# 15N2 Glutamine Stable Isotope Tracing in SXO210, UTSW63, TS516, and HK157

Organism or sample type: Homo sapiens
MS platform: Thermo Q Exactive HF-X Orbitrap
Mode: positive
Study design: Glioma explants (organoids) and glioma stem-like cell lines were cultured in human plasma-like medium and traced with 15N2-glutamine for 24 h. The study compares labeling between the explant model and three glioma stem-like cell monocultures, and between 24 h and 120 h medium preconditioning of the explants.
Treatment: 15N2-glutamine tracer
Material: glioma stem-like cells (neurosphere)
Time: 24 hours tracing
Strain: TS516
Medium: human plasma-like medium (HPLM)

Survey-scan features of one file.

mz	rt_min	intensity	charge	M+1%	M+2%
89.036	8.38	4.4e5	-	-	-
104.105	8.38	2.4e5	-	-	-
248.034	8.38	1.3e5	-	-	-
104.113	8.38	1.1e5	-	-	-
232.094	8.38	7.7e4	-	-	-
186.123	8.38	7.5e4	-	-	-
206.047	8.38	7.0e4	-	-	-
222.083	8.38	6.7e4	-	-	-
210.953	8.38	6.4e4	-	-	-
216.961	8.38	6.3e4	-	-	-
149.070	8.40	5.3e5	-	-	-
179.005	8.40	3.9e5	-	-	-
74.023	8.40	3.6e5	-	-	-
269.017	8.40	3.2e5	-	-	-
116.034	8.40	2.6e5	-	-	-
194.979	8.40	2.3e5	1	18	-
75.021	8.40	2.0e5	-	-	-
511.094	8.40	2.0e5	1	39	-
199.990	8.40	1.9e5	-	-	-
118.122	8.40	1.8e5	-	-	-
209.956	8.40	1.7e5	-	-	-
242.042	8.40	1.6e5	-	-	-
74.024	8.40	1.5e5	-	-	-
490.108	8.40	1.4e5	1	47	-
333.026	8.40	1.4e5	-	-	-
260.073	8.40	1.3e5	-	-	-
226.068	8.40	1.2e5	-	-	-
204.086	8.40	1.2e5	-	-	-
215.964	8.40	1.2e5	-	-	-
276.047	8.40	1.2e5	-	-	-
276.166	8.40	1.2e5	-	-	-
227.063	8.40	1.1e5	-	-	-
370.983	8.40	9.2e4	-	-	-
533.076	8.40	8.9e4	-	-	-
184.078	8.40	8.6e4	-	-	-
355.009	8.40	8.5e4	-	-	-
476.159	8.40	7.8e4	-	-	-
109.076	8.40	7.7e4	-	-	-
117.031	8.40	7.4e4	-	-	-
74.060	8.40	7.2e4	-	-	-
